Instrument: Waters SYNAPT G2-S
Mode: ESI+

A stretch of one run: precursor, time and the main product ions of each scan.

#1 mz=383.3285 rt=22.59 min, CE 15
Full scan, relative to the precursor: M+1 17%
<15%: 93.0719; 108.0192; 154.8174; 155.0956; 157.0125; 157.0991; 161.1299; 187.9948; 245.8513; 246.7820; 247.9622; 250.9627; 252.8102; 327.0513; 381.3502. 15-50%: 156.0111; 209.1301; 293.2451; 316.0588; 332.3450; 340.1557. >50%: 383.3262.

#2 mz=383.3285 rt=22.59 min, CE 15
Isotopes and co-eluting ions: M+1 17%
<15%: 77.0404; 105.0704; 159.1163; 175.0883; 182.0829; 183.1135; 197.1296; 228.1123; 247.2477; 282.1760; 283.2436; 284.2568; 325.2614. 15-50%: 107.0874; 135.1167; 144.0896; 189.1306; 258.0998; 357.1749; 368.2008; 381.7392. >50%: 383.3323.

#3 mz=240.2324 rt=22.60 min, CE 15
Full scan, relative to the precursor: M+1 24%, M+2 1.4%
<15%: 105.0686; 151.0879; 181.0345; 207.1409; 221.1727; 226.0782. 15-50%: 68.9981; 109.1009; 163.0225; 197.1299; 206.9267. >50%: 240.2311.

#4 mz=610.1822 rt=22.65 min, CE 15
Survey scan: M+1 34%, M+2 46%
15-50%: 73.0468; 149.0623; 214.7574; 267.9981; 281.0467; 283.0505; 283.2616; 283.3179; 336.0361; 352.1424; 356.0758; 384.9500; 399.3199; 400.9886; 412.9913; 452.3411; 499.5609. >50%: 221.0851; 266.9977; 281.0527; 355.0640; 355.0737.

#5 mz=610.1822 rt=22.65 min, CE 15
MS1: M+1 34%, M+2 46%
<15%: 73.0475; 149.0459; 283.0444; 357.0658; 358.0746; 384.9598; 428.3537; 489.0569; 505.9114; 562.4917. 15-50%: 147.0633; 147.0698; 282.0554; 355.0644; 356.0645; 400.9818; 601.8845; 610.1782. >50%: 221.0845; 266.9995; 281.0498; 355.0735.

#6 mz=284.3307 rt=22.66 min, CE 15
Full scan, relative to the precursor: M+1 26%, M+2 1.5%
<15%: 68.8861; 93.0709; 96.9240; 126.0897; 128.1436; 130.0629; 135.0513; 135.1171; 163.9021; 164.9655; 180.0816; 183.0307; 189.1664; 213.1124; 238.0790; 243.0866; 253.0694; 256.7908; 257.7840; 265.1167; 271.8666. >50%: 284.3315.

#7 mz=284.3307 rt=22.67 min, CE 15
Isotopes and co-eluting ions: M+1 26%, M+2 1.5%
<15%: 88.0785; 96.0566; 129.0692; 139.9174; 143.0859; 149.0264; 156.1755; 165.1130; 178.0611; 183.0840; 184.0343; 194.9717; 199.1142; 208.1384; 217.1204; 238.1709; 253.0699; 253.1612; 265.8216. >50%: 284.3322.

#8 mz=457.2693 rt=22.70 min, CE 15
15-50%: 102.9210; 130.8963; 153.0292; 188.0392; 211.1514; 265.0760; 275.8430; 290.7697; 304.7458; 316.8245; 375.7461; 382.9435; 428.3383. >50%: 103.1287; 169.8909; 277.3062; 323.3381; 366.4056; 366.4157; 367.4088; 371.1592; 423.2039.

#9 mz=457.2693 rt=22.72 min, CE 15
<15%: 206.8924. 15-50%: 58.0668; 83.0856; 133.0275; 177.0896; 212.2354; 269.2321; 302.1135; 366.4008; 367.4135; 367.4229; 422.2419. >50%: 366.4105.

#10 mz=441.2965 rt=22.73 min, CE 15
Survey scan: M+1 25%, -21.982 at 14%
<15%: 58.0419; 99.0090; 100.9960; 187.0398; 187.0982; 201.0851; 211.2306; 233.2556; 262.0167; 294.9787; 297.0184; 315.1609; 317.7694; 324.0847; 355.0433; 364.4050; 380.3109; 381.2863; 401.3526; 410.9739; 413.3426. >50%: 441.2983.

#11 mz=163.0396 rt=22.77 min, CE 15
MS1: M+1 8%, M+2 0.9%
<15%: 86.9533; 105.0340; 115.1064; 117.1533. 15-50%: 87.8672; 127.0566; 133.0298; 136.0525; 151.8334. >50%: 163.0421.

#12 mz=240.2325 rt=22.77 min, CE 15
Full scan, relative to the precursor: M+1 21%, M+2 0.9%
15-50%: 109.1012; 126.0522; 128.0477; 157.1004; 165.0705; 185.0788; 193.0189; 197.1040; 222.1273. >50%: 210.9876; 240.2300.

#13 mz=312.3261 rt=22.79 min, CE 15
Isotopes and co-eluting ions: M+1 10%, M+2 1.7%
15-50%: 71.9565; 91.1162; 112.9977; 132.8632; 133.0971; 140.8628; 146.0914; 149.0235; 153.1069; 166.0412; 173.0788; 180.9964; 185.0798; 185.9221; 248.9910; 257.2057; 268.1573; 295.8239; 298.2527; 310.0694. >50%: 185.1345; 312.3262.

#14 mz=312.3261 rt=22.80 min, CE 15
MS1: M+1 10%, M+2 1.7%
<15%: 94.0525; 177.8698; 195.8924; 196.0866; 208.0345; 214.2190; 267.0956; 268.9963; 282.9910; 283.0338. 15-50%: 95.0857; 105.0670; 185.0649; 220.9619; 248.9865; 250.2525; 255.1253; 266.0272; 267.0348; 268.2576; 281.0482. >50%: 312.3252.

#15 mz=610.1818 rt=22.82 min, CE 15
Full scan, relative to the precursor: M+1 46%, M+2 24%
<15%: 147.0668; 148.0677; 223.0825; 224.8086; 271.1115; 301.1910; 327.9606; 416.0299; 557.6359. 15-50%: 92.0069; 177.8378; 266.9994; 326.9608; 327.9699; 355.0618; 502.2828; 595.2347; 604.9058. >50%: 221.0856; 281.0504; 355.0704; 356.0690.

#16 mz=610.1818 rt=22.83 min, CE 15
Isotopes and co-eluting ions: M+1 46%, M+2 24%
<15%: 73.0480; 147.0642; 226.9354; 268.0034; 356.0665; 358.0795; 403.9826; 415.0236; 484.2485; 500.2408; 508.4660; 596.1679. 15-50%: 221.0798; 221.0844; 266.9985; 267.9960; 268.9977; 281.0509; 282.0493; 356.0741; 400.9854. >50%: 355.0688.

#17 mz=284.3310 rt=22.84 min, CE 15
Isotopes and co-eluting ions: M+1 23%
<15%: 60.0795; 91.0536; 117.0736; 119.9454; 121.0539; 128.0633; 150.9826; 184.0260; 189.1335; 202.1386; 212.0312; 217.1578; 221.7911; 226.0898; 238.0408; 240.0603; 242.2360; 244.0831; 268.1294; 268.8031; 272.9745. >50%: 284.3299.

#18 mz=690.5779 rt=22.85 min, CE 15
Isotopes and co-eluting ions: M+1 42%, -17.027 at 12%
15-50%: 95.0889; 121.1020; 137.1322; 149.1310; 153.0915; 177.0952; 189.1233; 191.1817; 199.1127; 203.1046; 227.2000; 247.2480; 265.9467; 413.3140; 416.8626; 509.1573; 587.3475; 673.5596; 687.0359. >50%: 151.0783; 177.0899; 191.1065.

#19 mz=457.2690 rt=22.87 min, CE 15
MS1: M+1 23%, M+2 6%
15-50%: 90.0055; 146.8840; 203.8270; 317.0075; 339.6797; 399.1046. >50%: 91.0561; 113.1279; 120.0816; 125.9868; 166.1962; 221.0076; 237.0930; 250.7670; 299.8008; 328.9951; 363.6945; 366.4040; 423.1530; 425.9154; 430.3628; 451.9833.

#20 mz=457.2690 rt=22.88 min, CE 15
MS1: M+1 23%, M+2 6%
15-50%: 65.9292; 151.0249; 185.2106; 198.2240; 248.9797; 292.9373; 296.2985; 366.8857; 414.0652; 414.3570; 416.3381; 425.3737; 450.1026. >50%: 177.1057; 212.2394; 363.8978; 366.4014; 366.4089; 366.4156; 423.2667; 429.0810; 448.0186.

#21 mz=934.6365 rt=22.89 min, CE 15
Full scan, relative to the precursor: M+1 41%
15-50%: 415.1673; 416.1765; 472.2415; 527.2918; 527.3040; 528.3044; 581.2346; 637.3024; 693.3603; 694.3645; 731.4094; 732.4122; 783.5455; 787.4805; 841.9004; 862.6007; 877.1330; 915.0200. >50%: 415.1758; 471.2361; 563.2279; 934.6304.

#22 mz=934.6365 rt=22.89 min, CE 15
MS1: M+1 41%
<15%: 219.1718; 581.2372; 581.2492; 637.2949; 694.3630; 731.4182; 805.4920. 15-50%: 416.1796; 471.2321; 471.2431; 472.2417; 528.3013; 563.2236; 563.2355; 619.2859; 675.3392; 675.3583; 693.3577; 749.4247; 934.6485. >50%: 415.1730; 527.2977.

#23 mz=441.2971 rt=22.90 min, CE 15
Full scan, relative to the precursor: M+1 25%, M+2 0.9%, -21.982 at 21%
<15%: 121.1414; 224.9969; 271.0137; 292.2674; 296.9236; 301.7860; 309.0466; 322.9620; 351.0420; 357.0151; 396.9946; 435.2057. 15-50%: 89.0614; 161.9775; 166.9839; 315.1539; 344.8154; 380.0017; 411.3138; 425.4296. >50%: 441.2908; 441.3005.

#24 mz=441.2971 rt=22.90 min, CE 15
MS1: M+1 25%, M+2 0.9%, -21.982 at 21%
<15%: 85.0316; 99.0071; 108.9617; 109.1033; 157.0795; 170.9347; 177.0879; 207.2093; 213.9695; 235.0019; 291.8427; 304.8616; 328.3503; 355.7380; 357.0044; 377.0436; 403.1067; 406.2056; 426.3582; 427.4520; 430.0230. >50%: 441.2968.

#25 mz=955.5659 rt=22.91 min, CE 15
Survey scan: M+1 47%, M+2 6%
<15%: 140.1058; 154.0042; 161.8884; 185.9888; 187.1196; 504.4293; 563.9758; 577.2493; 601.5458; 603.9282; 657.6526; 662.5979; 687.4036; 694.0377; 781.3622; 841.3828; 865.2510; 877.6497; 924.6243; 934.6525; 935.6484. >50%: 955.5626.

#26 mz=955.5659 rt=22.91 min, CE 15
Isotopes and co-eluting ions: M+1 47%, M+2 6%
<15%: 227.1980; 265.1650; 276.8688; 312.2643; 336.2979; 554.8433; 575.9429; 626.2157; 632.4763; 651.6791; 653.7807; 769.2833; 774.3894; 782.5287; 807.6001; 814.1981; 847.4816; 862.9734; 885.7984; 892.6429; 905.0143. >50%: 955.5674.

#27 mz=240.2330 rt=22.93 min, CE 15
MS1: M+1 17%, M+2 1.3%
15-50%: 77.8833; 78.0914; 80.9901; 91.0539; 97.9683; 115.0515; 157.9006; 158.9394; 163.8568; 165.0629; 183.0901. >50%: 50.9600; 53.8965; 60.9486; 81.8783; 118.9805; 121.0770; 133.1273; 231.7626; 232.7726; 235.9344; 237.2626.

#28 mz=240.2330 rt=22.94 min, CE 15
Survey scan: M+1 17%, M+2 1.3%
15-50%: 105.0676; 108.9800; 121.1024; 127.1496; 148.0078; 153.0690; 160.0859; 169.0696; 181.0635; 181.8004; 182.8891; 199.0629; 201.1595; 226.0802; 240.2364. >50%: 96.0910; 240.2297.

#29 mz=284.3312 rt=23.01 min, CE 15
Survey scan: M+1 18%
<15%: 93.0687; 115.0541; 124.0182; 129.0688; 137.0922; 139.0571; 164.9841; 173.0842; 174.1329; 180.0861; 184.0865; 201.0401; 225.1642; 241.2399; 243.8383; 257.0643; 267.1169; 267.8854; 272.9846; 275.2142. >50%: 284.3307.

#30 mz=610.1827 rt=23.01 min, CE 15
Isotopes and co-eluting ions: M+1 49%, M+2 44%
15-50%: 73.0463; 147.0588; 209.0131; 223.0829; 266.9921; 266.9998; 283.0505; 299.0619; 326.9701; 327.9635; 339.0335; 355.0618; 355.0717; 356.0692; 357.0666; 359.7675; 400.9814; 400.9898; 501.4535. >50%: 147.0662; 221.0861; 281.0528.

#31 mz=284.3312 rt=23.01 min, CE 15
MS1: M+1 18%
<15%: 85.9633; 94.0064; 94.0686; 95.0829; 120.0836; 159.1143; 184.0326; 201.0493; 210.0597; 211.0658; 214.0373; 220.8643; 225.0009; 240.2241; 244.1177; 268.3005. >50%: 284.3323.

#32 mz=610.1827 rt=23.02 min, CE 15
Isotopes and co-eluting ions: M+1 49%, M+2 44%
<15%: 73.0478; 149.0430; 202.8486; 299.0541; 326.9662; 327.9720; 383.7989; 395.2224; 401.9874; 415.0417; 491.4280. 15-50%: 147.0641; 221.0848; 250.9699; 282.0580; 339.0353; 356.0735; 357.0662; 400.9823; 416.0298. >50%: 267.0006; 355.0667.

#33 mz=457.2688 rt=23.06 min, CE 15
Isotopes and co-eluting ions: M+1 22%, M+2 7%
15-50%: 58.9885; 88.8832; 100.1208; 136.1100; 197.2312; 238.0058; 256.2322; 261.1094; 276.2975; 300.6756; 301.9124; 304.0587; 318.1974; 328.0669; 329.9950; 354.0193; 366.3962; 388.0833; 410.2335; 436.3183. >50%: 305.8303; 345.7534.

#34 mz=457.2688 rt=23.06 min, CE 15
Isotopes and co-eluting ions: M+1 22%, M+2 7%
<15%: 185.7849; 235.0845; 266.0492; 307.2741; 453.1738; 454.9751. 15-50%: 91.0534; 97.0295; 187.1969; 212.0004; 239.2216; 244.9030; 271.2440; 275.7946; 316.1098; 366.1201; 368.4079; 414.7448; 429.5205; 440.3728. >50%: 212.2375; 366.4075.

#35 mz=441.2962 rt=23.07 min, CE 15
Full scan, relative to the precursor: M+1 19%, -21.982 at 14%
<15%: 79.0407; 100.0301; 102.9212; 112.1027; 143.0361; 151.0957; 199.0926; 271.1234; 354.6556; 381.3826; 382.7988; 399.8194; 407.9568; 408.0215; 408.7465; 418.0498; 428.1220; 430.4992. 15-50%: 331.9362; 363.0257; 425.1891. >50%: 441.2964.

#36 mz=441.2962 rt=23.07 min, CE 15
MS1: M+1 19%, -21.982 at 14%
<15%: 99.0076; 100.0115; 104.1059; 243.7305; 250.0196; 255.0871; 297.0462; 307.8060; 312.1497; 313.9377; 316.1527; 334.7327; 338.2313; 342.9510; 349.9345; 376.8358; 377.8138; 388.0078; 392.9625; 410.1840; 422.3036. >50%: 441.2934.

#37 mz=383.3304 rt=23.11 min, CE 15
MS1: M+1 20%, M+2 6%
15-50%: 58.0879; 107.0488; 149.1332; 173.0974; 215.1297; 222.9406; 225.1642; 266.9932; 270.2730; 280.2297; 282.0469; 285.2542. >50%: 159.1148; 189.1260; 224.1963; 245.1973; 249.2866; 271.2116; 282.2492; 321.8558; 322.9345; 383.3298.

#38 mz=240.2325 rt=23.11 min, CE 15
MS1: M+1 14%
15-50%: 111.0796; 134.9918; 240.2301. >50%: 91.0577; 157.0623; 198.1194; 210.1049; 211.2127.

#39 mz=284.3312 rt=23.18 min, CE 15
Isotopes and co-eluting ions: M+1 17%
<15%: 53.9780; 68.9837; 98.9845; 101.0619; 140.9147; 143.0543; 157.1847; 159.9397; 172.8659; 193.1024; 209.0648; 221.9366; 225.1127; 227.8037; 231.0479; 241.2316; 253.0690; 255.9755; 268.0513; 268.2097; 268.3012. >50%: 284.3300.

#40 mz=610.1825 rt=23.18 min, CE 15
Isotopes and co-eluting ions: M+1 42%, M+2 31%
<15%: 268.0061. 15-50%: 172.9668; 222.9031; 265.0220; 268.9940; 281.0467; 281.0524; 282.0508; 283.0432; 283.0536; 285.0078; 309.2765; 346.2005; 356.0623; 357.0725; 384.9516; 566.3127. >50%: 221.0842; 266.9989; 355.0654; 355.0722; 356.0686.

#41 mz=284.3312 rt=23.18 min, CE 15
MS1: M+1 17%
<15%: 105.0698; 131.0847; 154.0646; 155.0746; 179.9645; 198.7836; 200.1350; 225.1233; 243.1255; 254.0712; 255.0517; 274.9237. >50%: 284.3322.

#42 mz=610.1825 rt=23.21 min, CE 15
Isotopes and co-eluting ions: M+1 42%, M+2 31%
<15%: 163.1501; 219.0782; 268.0014; 269.0025; 285.0112; 307.9090; 344.9707; 356.0673; 415.0369; 460.2173. 15-50%: 73.0474; 147.0662; 149.0618; 221.0824; 222.0903; 225.0407; 268.9946; 281.0495; 400.9847. >50%: 267.0008; 355.0679; 357.0650.

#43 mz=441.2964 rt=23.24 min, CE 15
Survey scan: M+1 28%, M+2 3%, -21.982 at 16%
<15%: 77.0723; 87.8785; 188.9236; 207.1187; 328.1394; 350.1072; 401.8336; 406.4868; 431.1795. 15-50%: 65.8951; 68.0780; 96.1275; 101.0245; 140.0625; 266.1355; 327.0991; 327.9967; 341.0210; 341.8052; 377.7571; 380.8301. >50%: 441.2957.

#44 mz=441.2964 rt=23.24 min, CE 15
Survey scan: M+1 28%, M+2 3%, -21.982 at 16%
<15%: 62.0516; 170.9515; 180.9779; 237.1668; 269.1237; 315.1526; 342.8985; 368.4473; 370.9786. 15-50%: 117.0163; 154.0880; 158.8991; 183.9604; 192.7817; 204.9683; 272.8539; 286.9995; 322.3824; 342.7757; 370.7094; 441.3029. >50%: 441.2916.

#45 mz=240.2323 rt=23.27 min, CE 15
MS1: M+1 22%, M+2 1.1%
15-50%: 62.9322; 78.0239; 113.9421; 134.0633; 141.8941; 146.0483; 147.0561; 152.0593; 154.9990; 161.1599; 167.0399; 187.1071; 187.8223; 192.8411; 197.9536; 208.8510; 209.0639; 214.2426; 226.8451; 228.1440; 238.2960. >50%: 240.2318.

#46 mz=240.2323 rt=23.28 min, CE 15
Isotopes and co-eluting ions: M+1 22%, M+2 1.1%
15-50%: 94.0655; 155.1190; 200.0945. >50%: 127.0734; 141.0703; 153.0474; 192.9820; 194.9880; 196.0884.

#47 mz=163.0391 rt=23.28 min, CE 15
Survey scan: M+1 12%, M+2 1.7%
>50%: 64.0332; 105.0334; 107.0648; 120.0815; 146.1063.

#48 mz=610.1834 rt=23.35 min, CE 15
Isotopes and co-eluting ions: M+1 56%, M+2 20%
<15%: 250.9706; 268.0019; 270.0001; 282.0508; 283.2558; 285.0094; 344.1657; 355.1949; 357.0697; 384.9531; 401.9933; 439.3617; 452.1124; 468.3910; 576.1862. 15-50%: 147.0644; 356.0705; 400.9844. >50%: 221.0828; 266.9979; 281.0503; 355.0705.

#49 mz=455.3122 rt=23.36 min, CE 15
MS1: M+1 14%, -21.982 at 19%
<15%: 117.0054; 120.0820; 123.1161; 145.9391; 212.2375; 230.8790; 296.8310; 298.2014; 336.3903; 347.2925; 372.4108; 411.8728; 412.2500; 427.9951; 432.7245. 15-50%: 110.1198; 190.0923; 281.1227; 366.4113; 399.2019; 435.7795. >50%: 455.3133.

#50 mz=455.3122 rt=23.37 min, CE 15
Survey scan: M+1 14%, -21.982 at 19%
<15%: 57.0333; 108.9459; 175.1886. 15-50%: 175.0133; 184.1770; 193.1210; 197.0403; 329.1732; 341.3257; 358.1681; 367.0748; 384.2298; 401.1316; 402.2613; 417.9894; 422.1107; 424.1877; 441.1248; 441.3865. >50%: 366.4050; 366.4137; 455.3166.

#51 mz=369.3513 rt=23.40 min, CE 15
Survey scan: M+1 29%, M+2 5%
<15%: 278.3259; 313.2332. 15-50%: 70.9050; 105.0717; 119.0879; 125.0741; 130.9158; 135.1221; 143.9127; 147.1160; 203.9593; 214.1702; 215.1773; 221.9428; 233.9913; 268.1902; 268.8924; 286.9608; 338.7950; 354.8959; 362.1125. >50%: 268.2613.

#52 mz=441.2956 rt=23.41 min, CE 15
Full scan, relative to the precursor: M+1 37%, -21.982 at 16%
<15%: 99.0093; 101.0224; 105.8868; 148.9887; 149.0471; 176.1878; 200.8845; 241.2673; 241.2825; 285.6886; 295.1547; 320.7939; 330.8741; 360.7489; 364.8855; 378.7374; 380.7324; 395.3024; 413.9970. 15-50%: 271.2872; 316.1620. >50%: 441.2945.

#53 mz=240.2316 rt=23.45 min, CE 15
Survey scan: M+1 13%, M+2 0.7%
15-50%: 63.9089; 145.0643; 147.1144; 157.1018; 174.0319; 184.1816; 186.0281; 195.0206; 205.9062; 211.0560. >50%: 81.0848; 93.0315; 97.0186; 111.0314; 122.8388; 183.1572; 192.0015; 210.0520; 212.8472; 218.9648; 221.2605; 235.0864.

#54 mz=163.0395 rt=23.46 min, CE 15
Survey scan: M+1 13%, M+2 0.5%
15-50%: 117.0417; 133.0309. >50%: 77.0417; 105.0435; 109.1018; 109.9494; 115.0441; 115.0558; 137.0524; 163.0414.

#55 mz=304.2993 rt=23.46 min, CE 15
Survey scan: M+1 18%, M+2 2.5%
<15%: 91.0514. 15-50%: 84.9609; 124.8776; 137.0446; 146.9353; 149.0246; 171.9436; 173.1284; 199.9375; 205.1573; 217.1736; 223.1565; 253.7861; 284.8818; 304.2961. >50%: 91.0553; 212.2368.

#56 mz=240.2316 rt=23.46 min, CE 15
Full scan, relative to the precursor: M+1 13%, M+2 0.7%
15-50%: 84.0129; 155.0728; 159.0766; 166.0747; 179.9628; 201.1049; 208.0381. >50%: 175.0796; 240.2300.

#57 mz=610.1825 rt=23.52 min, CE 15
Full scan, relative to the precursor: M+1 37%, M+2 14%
<15%: 149.0427; 232.9249; 264.2660; 268.9918; 311.7685; 415.0261; 415.0369; 565.0341; 582.0577; 610.1818. 15-50%: 221.0940; 267.9992; 281.0468; 281.0518; 282.0526; 326.9651; 356.0671; 357.0659; 400.9794. >50%: 221.0859; 266.9981; 355.0678.

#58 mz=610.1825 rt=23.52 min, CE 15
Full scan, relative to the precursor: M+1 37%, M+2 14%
<15%: 91.0555; 207.0284; 207.0360; 228.9430; 228.9760; 281.0943; 326.9583; 349.2566; 357.0605; 357.0679; 359.0721; 400.9806; 424.7766. 15-50%: 123.1170; 147.0648; 221.0811; 221.0878; 299.0658. >50%: 266.9966; 281.0505; 355.0666; 356.0718.

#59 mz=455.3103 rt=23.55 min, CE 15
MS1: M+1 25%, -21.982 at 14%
15-50%: 68.0061; 78.8755; 119.8796; 126.0704; 128.0842; 152.9218; 159.9370; 212.2350; 220.2539; 228.7651; 233.9112; 277.0267; 284.9775; 308.9130; 334.7979; 366.4165; 376.2628; 389.7377; 399.4421; 409.6865; 439.2533. >50%: 455.3080.

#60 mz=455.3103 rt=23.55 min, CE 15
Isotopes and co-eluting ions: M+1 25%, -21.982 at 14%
<15%: 107.0854; 114.0919; 123.0432; 123.9199; 127.1088; 135.0827; 147.0811; 152.1535; 153.0927; 163.0974; 175.0184; 212.2420; 280.0936; 317.7010; 368.8635; 385.7329; 404.0949; 423.0893; 440.8041; 448.2635. 15-50%: 366.4082. >50%: 455.3134.
